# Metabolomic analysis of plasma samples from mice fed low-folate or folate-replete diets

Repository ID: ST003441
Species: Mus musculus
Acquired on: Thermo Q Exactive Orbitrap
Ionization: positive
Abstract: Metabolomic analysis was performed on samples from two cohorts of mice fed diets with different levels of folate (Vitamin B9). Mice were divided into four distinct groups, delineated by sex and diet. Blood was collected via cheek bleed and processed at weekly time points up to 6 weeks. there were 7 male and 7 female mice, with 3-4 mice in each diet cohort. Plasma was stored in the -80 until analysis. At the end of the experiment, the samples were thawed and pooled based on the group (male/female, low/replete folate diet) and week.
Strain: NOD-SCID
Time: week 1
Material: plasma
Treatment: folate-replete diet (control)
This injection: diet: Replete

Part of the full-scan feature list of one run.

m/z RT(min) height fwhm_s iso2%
520.648 1.96 8.2e5 17 -
149.060 1.96 8.1e5 6 -
496.626 1.96 8.1e5 21 -
694.420 1.96 6.6e5 20 -
221.153 1.96 6.4e5 7 -
500.304 1.96 5.3e5 8 -
496.043 1.98 7.9e5 13 -
520.022 1.98 6.4e5 23 -
452.278 1.98 5.4e5 11 -
135.116 1.98 5.3e5 18 -
153.127 1.98 4.3e5 14 -
628.536 1.98 3.6e5 20 -
181.122 1.98 3.2e5 10 -
508.376 1.99 6.3e5 12 -
408.251 1.99 3.6e5 5 -
540.366 2.01 7.5e5 25 -
183.101 2.01 6.5e5 6 -
233.102 2.01 5.9e5 8 -
560.329 2.01 3.8e5 9 -
159.065 2.01 3.5e5 6 -
496.280 2.01 3.0e5 7 -
179.128 2.03 1.1e6 7 -
526.325 2.03 6.6e5 21 -
368.279 2.03 5.1e5 14 -
89.729 2.03 5.0e5 17 -
342.263 2.03 5.0e5 8 -
89.953 2.03 2.3e5 5 -
415.253 2.05 9.1e5 9 -
502.330 2.05 7.9e5 11 -
184.069 2.05 6.0e5 10 -
344.279 2.05 5.9e5 15 -
87.287 2.05 5.0e5 6 -
118.065 2.05 4.6e5 17 -
399.329 2.05 3.6e5 10 -
109.101 2.05 3.5e5 10 -
119.085 2.05 3.0e5 17 -
163.148 2.07 8.0e5 10 -
211.144 2.07 7.4e5 6 -
181.159 2.07 5.8e5 9 -
227.164 2.07 4.7e5 6 -
433.330 2.07 4.2e5 24 -
839.632 2.07 3.3e5 15 -
136.022 2.07 2.4e5 19 -
323.206 2.09 9.1e5 7 -
410.326 2.09 4.5e5 8 -
209.153 2.09 3.2e5 7 -
173.132 2.09 2.8e5 5 -
213.149 2.09 2.8e5 7 -
125.096 2.09 2.5e5 14 -
593.333 2.11 1.0e6 8 -
158.117 2.11 8.8e5 9 -
357.278 2.11 6.2e5 9 -
498.288 2.11 5.3e5 7 -
428.302 2.13 1.1e6 5 -
157.083 2.13 1.0e6 6 -
86.060 2.13 5.6e5 10 -
328.247 2.13 5.6e5 10 -
338.232 2.13 4.1e5 6 -
628.381 2.13 4.0e5 7 -
462.267 2.13 3.4e5 8 -
742.572 2.13 2.0e5 16 -
107.070 2.15 1.0e6 9 -
326.198 2.15 6.7e5 3 -
591.318 2.15 5.8e5 7 -
384.222 2.15 5.3e5 9 -
87.287 2.15 3.9e5 13 -
139.112 2.15 3.1e5 13 -
89.953 2.15 2.3e5 15 -
202.107 2.17 9.5e5 5 -
290.232 2.17 9.3e5 7 -
355.262 2.17 9.0e5 5 -
192.159 2.17 8.3e5 6 -
83.060 2.17 8.0e5 23 -
490.286 2.17 6.6e5 6 -
209.117 2.17 6.0e5 7 -
358.258 2.17 5.9e5 6 -
214.180 2.17 5.3e5 5 -
75.548 2.17 4.9e5 5 -
128.107 2.17 4.5e5 7 -
619.162 2.17 4.5e5 10 -
214.144 2.17 4.2e5 7 -
221.153 2.17 4.0e5 9 -
102.090 2.17 3.9e5 8 -
81.070 2.17 3.9e5 5 -
180.102 2.17 3.3e5 6 -
184.170 2.19 1.1e6 15 -
200.092 2.19 1.1e6 15 -
446.259 2.19 1.0e6 5 -
172.097 2.19 9.7e5 8 -
106.086 2.19 9.2e5 8 -
373.273 2.19 9.0e5 5 -
288.216 2.19 8.2e5 5 -
84.044 2.19 7.0e5 12 -
814.685 2.19 5.8e5 31 -
251.128 2.19 5.4e5 5 -
158.081 2.19 5.2e5 54 -
382.271 2.19 5.1e5 7 -
197.128 2.19 4.2e5 15 -
242.175 2.19 4.0e5 8 -
746.603 2.19 3.8e5 15 -
221.138 2.19 3.7e5 8 -
123.117 2.19 3.2e5 8 -
92.007 2.19 3.2e5 6 -
92.844 2.19 2.3e5 14 -
286.201 2.21 7.5e5 5 -
168.065 2.21 6.5e5 15 -
358.207 2.21 5.1e5 8 -
791.624 2.21 3.1e5 5 -
91.971 2.21 2.5e5 6 -
282.271 2.21 2.0e5 13 -
360.362 2.22 6.3e5 44 -
189.113 2.22 4.4e5 24 -
744.587 2.22 2.6e5 16 -
162.091 2.24 4.6e5 15 -
758.638 2.24 2.9e5 11 -
87.623 2.24 2.9e5 5 -
905.592 2.24 2.7e5 19 -
768.551 2.24 2.6e5 8 -
361.365 2.24 2.6e5 16 -
887.562 2.24 2.5e5 27 -
90.401 2.24 1.4e5 22 -
212.149 2.26 1.0e6 15 -
187.126 2.26 4.6e5 355 -
184.060 2.26 2.9e5 13 -
854.566 2.26 2.9e5 9 -
574.316 2.26 2.6e5 23 -
112.076 2.26 1.6e5 23 -
87.734 2.26 1.6e5 29 -
279.134 2.28 5.7e5 20 -
835.074 2.28 5.1e5 11 -
194.085 2.28 3.5e5 12 -
705.580 2.28 2.5e5 34 -
621.564 2.28 2.4e5 7 -
339.345 2.28 2.0e5 25 -
534.295 2.28 1.8e5 8 -
186.112 2.28 1.8e5 29 -
171.076 2.28 1.8e5 25 -
848.650 2.28 1.2e5 14 -
144.985 2.28 1.1e5 22 -
166.086 2.30 9.3e5 27 -
87.175 2.30 5.0e5 18 -
87.623 2.30 2.6e5 8 -
816.641 2.30 2.0e5 25 -
190.086 2.30 1.7e5 23 -
151.112 2.30 1.3e5 15 -
496.049 2.30 1.2e5 7 -
146.060 2.30 1.1e5 9 -
333.334 2.32 5.2e5 39 -
271.238 2.32 3.2e5 22 -
238.107 2.32 2.2e5 19 -
829.553 2.32 1.8e5 44 -
212.013 2.32 1.8e5 20 -
775.601 2.32 1.4e5 31 -
270.102 2.32 1.2e5 8 -
229.199 2.32 1.1e5 31 -
175.090 2.32 9.9e4 6 -
176.128 2.34 8.7e5 14 -
860.613 2.34 1.4e5 53 -
802.626 2.34 1.4e5 14 -
165.091 2.36 1.9e5 20 -
210.113 2.36 1.1e5 9 -
185.081 2.36 1.1e5 8 -
185.128 2.36 1.0e5 6 -
260.185 2.38 1.1e6 38 -
174.112 2.38 8.1e5 38 -
92.732 2.38 2.3e5 8 -
206.140 2.38 1.2e5 7 -
181.086 2.38 1.1e5 37 -
380.173 2.38 1.1e5 5 -
121.084 2.38 9.9e4 8 -
400.243 2.40 3.9e5 199 -
251.150 2.40 3.7e5 16 -
828.549 2.40 3.2e5 32 -
87.286 2.40 2.3e5 8 -
856.579 2.40 2.1e5 15 -
164.084 2.40 1.9e5 9 -
796.524 2.40 1.2e5 12 -
134.027 2.42 1.4e5 22 -
98.071 2.44 4.5e5 8 -
166.053 2.44 1.4e5 8 -
211.169 2.44 1.4e5 34 -
198.053 2.44 1.2e5 7 -
297.144 2.44 1.0e5 9 -
176.038 2.46 1.9e5 24 -
821.586 2.46 1.4e5 51 -
149.060 2.46 1.4e5 20 -
222.053 2.46 1.3e5 7 -
794.567 2.46 1.0e5 6 -
346.310 2.48 3.1e5 40 -
110.060 2.48 2.2e5 15 -
88.039 2.48 1.7e5 37 -
818.603 2.48 1.2e5 28 -
157.170 2.48 1.1e5 5 -
820.618 2.48 1.0e5 5 -
169.097 2.50 1.0e6 14 -
181.026 2.50 7.1e5 13 -
284.331 2.50 3.4e5 46 -
146.117 2.50 1.6e5 33 -
857.584 2.50 1.0e5 12 -
143.081 2.50 1.0e5 9 -
